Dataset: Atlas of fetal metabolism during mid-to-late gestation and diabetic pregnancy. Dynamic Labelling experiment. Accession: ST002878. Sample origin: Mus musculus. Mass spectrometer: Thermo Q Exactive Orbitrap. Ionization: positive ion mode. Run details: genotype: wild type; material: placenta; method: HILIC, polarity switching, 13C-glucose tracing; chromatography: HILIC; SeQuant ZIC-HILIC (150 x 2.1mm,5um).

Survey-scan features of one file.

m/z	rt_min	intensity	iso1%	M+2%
414.7427	16.03	5.0e4	-	-
452.6985	16.03	4.7e4	-	-
372.7509	16.03	4.5e4	-	-
421.1723	16.03	4.2e4	21	-
576.6989	16.03	3.4e4	-	-
552.6548	16.03	2.9e4	-	-
454.6965	16.03	2.7e4	-	-
356.7770	16.03	2.5e4	-	-
160.9667	16.03	2.4e4	-	-
590.6103	16.03	2.4e4	-	-
614.6538	16.03	2.1e4	-	-
416.7407	16.03	2.1e4	-	-
652.6100	16.03	2.0e4	-	-
554.6529	16.03	1.8e4	27	-
508.6649	16.03	1.6e4	-	-
752.5658	16.03	1.6e4	-	-
578.6966	16.03	1.6e4	-	-
592.6085	16.03	1.5e4	-	-
676.6541	16.03	1.5e4	-	-
654.6084	16.03	1.4e4	-	-
200.9208	16.03	1.3e4	-	-
277.0942	16.03	1.3e4	-	-
288.0060	16.03	1.3e4	-	-
816.5657	16.03	1.2e4	-	-
698.6362	16.03	1.2e4	-	-
738.5911	16.03	1.2e4	-	-
176.8650	16.03	1.1e4	-	-
98.9261	16.03	1.1e4	-	-
776.6099	16.03	1.1e4	-	-
510.6631	16.03	1.1e4	-	-
754.5654	16.03	1.0e4	-	-
378.7848	16.03	1.0e4	-	-
852.5226	16.03	1.0e4	-	-
690.5651	16.03	1.0e4	-	-
660.6801	16.03	1.0e4	-	-
712.5478	16.03	9.9e3	-	-
838.5466	16.03	9.5e3	-	-
526.6888	16.03	9.5e3	-	-
544.6668	16.03	9.3e3	-	-
678.6525	16.03	9.2e3	-	-
716.6085	16.03	9.0e3	-	-
391.1618	16.03	8.9e3	-	-
299.9463	16.03	8.7e3	-	-
638.6987	16.03	8.4e3	-	-
614.6250	16.03	8.2e3	-	-
714.5450	16.03	8.1e3	-	-
210.0890	16.03	8.0e3	-	-
760.6365	16.03	8.0e3	-	-
792.5193	16.03	7.4e3	-	-
478.7407	16.03	7.2e3	-	-
676.5906	16.03	7.2e3	-	-
374.7488	16.03	6.9e3	-	-
776.5452	16.03	6.6e3	-	-
160.8941	16.03	6.4e3	-	-
254.8642	16.03	6.1e3	-	-
156.0419	16.03	5.7e3	-	-
228.8855	16.03	5.3e3	-	-
546.6660	16.03	5.2e3	-	-
525.6886	16.03	5.1e3	-	-
351.0983	16.03	4.8e3	-	-
936.5014	16.03	4.1e3	-	-
195.1377	16.03	4.0e3	-	-
136.0868	16.03	3.8e3	-	-
200.1279	16.03	3.3e3	-	-
436.7247	16.08	4.3e4	-	-
574.6366	16.08	2.4e4	-	-
232.0400	16.08	1.9e4	-	-
560.7250	16.08	1.7e4	-	-
598.6804	16.08	1.7e4	-	-
494.6890	16.08	1.6e4	-	-
736.5921	16.08	1.4e4	-	-
576.6345	16.08	1.3e4	-	-
836.5485	16.08	1.1e4	-	-
212.0805	16.08	1.1e4	-	-
638.6348	16.08	9.8e3	-	-
774.5477	16.08	9.8e3	-	-
206.0891	16.08	3.8e3	-	-
720.6177	16.14	8.9e3	-	-
782.6178	16.14	8.0e3	-	-
820.5730	16.14	7.5e3	-	-
758.5726	16.14	7.5e3	-	-
616.6258	16.14	7.4e3	-	-
882.5724	16.14	6.8e3	-	-
760.5720	16.14	6.0e3	-	-
528.6931	16.14	5.7e3	-	-
73.0847	16.14	3.8e3	-	-
338.8052	16.20	6.1e4	-	-
420.7506	16.20	3.8e4	-	-
340.8031	16.20	1.6e4	-	-
460.7433	16.20	1.6e4	-	-
482.7505	16.20	1.5e4	-	-
382.7948	16.20	1.5e4	-	-
478.7151	16.20	1.1e4	-	-
544.7504	16.20	8.5e3	-	-
282.8389	16.25	1.1e5	-	-
322.8312	16.25	8.0e4	-	-
200.8935	16.25	5.5e4	-	-
388.8028	16.25	4.0e4	-	-
404.7767	16.25	3.6e4	-	-
284.8369	16.25	2.5e4	-	-
